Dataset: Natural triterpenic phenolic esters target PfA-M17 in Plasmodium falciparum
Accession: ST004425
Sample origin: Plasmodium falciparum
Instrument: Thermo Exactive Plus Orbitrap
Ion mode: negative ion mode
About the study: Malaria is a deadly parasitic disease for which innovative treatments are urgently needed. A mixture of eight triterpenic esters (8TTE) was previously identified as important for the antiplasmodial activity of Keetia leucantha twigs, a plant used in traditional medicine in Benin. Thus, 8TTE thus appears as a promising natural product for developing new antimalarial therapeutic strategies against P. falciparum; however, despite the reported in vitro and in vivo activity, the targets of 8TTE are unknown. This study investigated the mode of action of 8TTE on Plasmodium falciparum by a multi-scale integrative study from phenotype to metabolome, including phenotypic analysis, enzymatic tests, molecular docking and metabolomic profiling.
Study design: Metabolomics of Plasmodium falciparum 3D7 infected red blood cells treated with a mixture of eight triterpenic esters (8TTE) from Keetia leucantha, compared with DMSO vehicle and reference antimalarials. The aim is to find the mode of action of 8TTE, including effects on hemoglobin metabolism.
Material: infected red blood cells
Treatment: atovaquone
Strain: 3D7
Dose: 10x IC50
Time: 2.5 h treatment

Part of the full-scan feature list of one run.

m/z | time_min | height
280.131 | 13.37 | 1.3e6
200.165 | 13.37 | 1.3e6
316.151 | 13.38 | 8.2e5
230.066 | 13.38 | 6.5e5
304.176 | 13.39 | 1.9e6
145.050 | 13.39 | 1.8e6
364.081 | 13.39 | 6.9e5
304.229 | 13.39 | 5.9e5
175.024 | 13.39 | 4.6e5
228.051 | 13.40 | 5.9e5
373.172 | 13.41 | 6.6e5
242.212 | 13.43 | 3.4e6
275.088 | 13.43 | 1.5e6
268.191 | 13.43 | 5.5e5
273.095 | 13.43 | 4.6e5
218.139 | 13.44 | 3.3e6
190.054 | 13.44 | 3.2e6
473.134 | 13.44 | 6.8e5
156.102 | 13.47 | 1.1e6
443.123 | 13.48 | 7.7e5
147.029 | 13.48 | 5.6e5
265.082 | 13.49 | 1.5e6
260.150 | 13.51 | 1.2e6
382.100 | 13.52 | 1.8e6
274.165 | 13.53 | 2.5e6
209.058 | 13.53 | 5.4e5
341.244 | 13.53 | 5.0e5
230.175 | 13.54 | 4.6e6
233.158 | 13.54 | 8.9e5
288.181 | 13.54 | 8.2e5
129.055 | 13.54 | 7.7e5
218.139 | 13.55 | 3.5e6
402.010 | 13.55 | 3.2e6
268.131 | 13.55 | 9.8e5
299.233 | 13.55 | 9.5e5
149.009 | 13.55 | 6.7e5
335.210 | 13.55 | 6.0e5
272.223 | 13.55 | 5.7e5
292.176 | 13.55 | 4.7e5
359.254 | 13.56 | 1.2e6
141.055 | 13.56 | 9.1e5
286.165 | 13.56 | 5.3e5
243.123 | 13.56 | 4.4e5
386.033 | 13.57 | 5.3e5
417.162 | 13.58 | 8.2e5
155.071 | 13.58 | 4.7e5
216.051 | 13.59 | 1.4e6
245.077 | 13.59 | 8.5e5
429.019 | 13.59 | 4.7e5
143.071 | 13.60 | 4.1e6
199.006 | 13.60 | 5.8e5
587.028 | 13.61 | 7.9e5
231.014 | 13.62 | 7.6e5
115.003 | 13.63 | 4.3e6
399.009 | 13.64 | 9.3e5
173.009 | 13.65 | 2.6e6
217.015 | 13.65 | 5.8e5
905.042 | 13.65 | 4.9e5
376.081 | 13.66 | 1.0e6
111.008 | 13.66 | 6.6e5
678.983 | 13.66 | 4.6e5
368.998 | 13.67 | 2.8e6
308.977 | 13.67 | 1.1e6
302.533 | 13.67 | 1.0e6
138.970 | 13.67 | 4.8e5
524.980 | 13.67 | 4.7e5
741.010 | 13.68 | 2.7e6
377.012 | 13.68 | 9.2e5
782.036 | 13.68 | 8.7e5
366.983 | 13.68 | 7.9e5
168.990 | 13.68 | 5.6e5
544.962 | 13.69 | 7.0e5
916.973 | 13.69 | 5.2e5
690.915 | 13.70 | 2.5e6
290.967 | 13.70 | 9.7e5
484.941 | 13.70 | 6.1e5
866.878 | 13.70 | 5.4e5
377.084 | 13.70 | 4.3e5
712.876 | 13.71 | 8.3e5
131.071 | 13.71 | 7.8e5
784.863 | 13.71 | 5.5e5
210.981 | 13.71 | 4.5e5
466.930 | 13.71 | 4.4e5
205.035 | 13.72 | 1.3e6
536.912 | 13.73 | 4.1e6
550.841 | 13.73 | 9.8e5
264.951 | 13.73 | 6.5e5
350.967 | 13.73 | 4.5e5
614.865 | 13.74 | 3.6e6
538.862 | 13.74 | 9.6e5
703.349 | 13.74 | 7.9e5
714.826 | 13.74 | 6.3e5
966.792 | 13.75 | 1.4e6
186.935 | 13.75 | 1.3e6
915.355 | 13.75 | 1.0e6
739.391 | 13.75 | 9.5e5
855.404 | 13.75 | 8.3e5
133.014 | 13.75 | 7.9e5
726.805 | 13.75 | 7.8e5
879.312 | 13.75 | 5.8e5
174.959 | 13.75 | 3.0e6
127.584 | 13.75 | 2.1e6
626.844 | 13.75 | 1.0e6
174.980 | 13.75 | 8.1e5
161.081 | 13.75 | 7.8e5
174.627 | 13.75 | 7.8e5
174.942 | 13.75 | 7.4e5
791.330 | 13.75 | 7.0e5
174.966 | 13.75 | 7.0e5
224.023 | 13.75 | 6.3e5
534.869 | 13.75 | 5.9e5
465.357 | 13.75 | 4.7e5
767.422 | 13.75 | 4.6e5
174.952 | 13.76 | 4.4e6
202.035 | 13.76 | 2.7e6
374.878 | 13.76 | 2.5e6
200.952 | 13.76 | 1.7e6
175.020 | 13.76 | 1.3e6
174.962 | 13.76 | 1.0e6
827.373 | 13.76 | 1.0e6
943.386 | 13.76 | 8.1e5
651.410 | 13.76 | 6.9e5
450.881 | 13.76 | 6.7e5
174.933 | 13.77 | 6.8e5
174.964 | 13.77 | 5.8e5
174.985 | 13.77 | 5.6e5
199.956 | 13.77 | 4.7e5
131.071 | 13.78 | 1.6e6
174.892 | 13.78 | 1.2e6
189.076 | 13.78 | 7.0e5
358.905 | 13.79 | 1.9e6
302.044 | 13.79 | 1.2e6
174.939 | 13.79 | 1.0e6
986.401 | 13.79 | 9.8e5
201.412 | 13.79 | 8.1e5
248.023 | 13.79 | 6.7e5
553.339 | 13.79 | 6.2e5
174.981 | 13.79 | 4.7e5
133.014 | 13.80 | 7.7e5
743.070 | 13.80 | 7.1e5
174.944 | 13.80 | 5.5e5
478.008 | 13.80 | 4.3e5
918.030 | 13.81 | 2.2e6
268.131 | 13.81 | 1.4e6
450.980 | 13.81 | 1.0e6
810.439 | 13.81 | 9.9e5
898.420 | 13.81 | 9.8e5
209.058 | 13.81 | 6.6e5
270.128 | 13.81 | 5.1e5
357.909 | 13.81 | 4.9e5
192.022 | 13.82 | 3.2e6
350.911 | 13.82 | 1.3e6
579.795 | 13.82 | 5.6e5
136.076 | 13.82 | 4.4e5
742.067 | 13.83 | 3.2e6
133.014 | 13.83 | 8.9e5
403.831 | 13.84 | 1.4e6
204.998 | 13.84 | 6.6e5
111.008 | 13.85 | 9.8e5
259.056 | 13.85 | 6.2e5
496.941 | 13.85 | 5.9e5
663.085 | 13.85 | 4.5e5
168.990 | 13.86 | 1.4e6
320.977 | 13.86 | 1.0e6
228.196 | 13.87 | 1.8e6
166.975 | 13.87 | 1.3e6
174.893 | 13.87 | 7.9e5
191.016 | 13.87 | 7.0e5
324.050 | 13.87 | 5.8e5
174.012 | 13.88 | 3.4e6
289.067 | 13.88 | 1.5e6
168.990 | 13.89 | 2.9e6
344.954 | 13.89 | 8.3e5
246.061 | 13.90 | 2.3e6
343.006 | 13.90 | 1.2e6
348.972 | 13.90 | 8.7e5
402.994 | 13.91 | 4.5e6
174.012 | 13.91 | 3.9e6
111.008 | 13.91 | 2.2e6
154.998 | 13.91 | 1.5e6
578.958 | 13.91 | 1.1e6
442.016 | 13.92 | 2.9e6
159.066 | 13.92 | 1.7e6
272.923 | 13.92 | 1.6e6
617.980 | 13.92 | 9.5e5
228.196 | 13.93 | 1.7e6
136.076 | 13.93 | 1.0e6
196.938 | 13.93 | 9.5e5
194.926 | 13.93 | 5.8e5
174.972 | 13.94 | 6.5e5
266.957 | 13.94 | 8.5e5
474.033 | 13.95 | 2.4e6
270.976 | 13.95 | 1.8e6
174.960 | 13.95 | 1.5e6
299.233 | 13.95 | 6.4e5
115.040 | 13.95 | 5.4e5
649.996 | 13.95 | 4.6e5
396.036 | 13.96 | 1.7e6
228.051 | 13.96 | 7.5e5
344.029 | 13.97 | 2.0e6
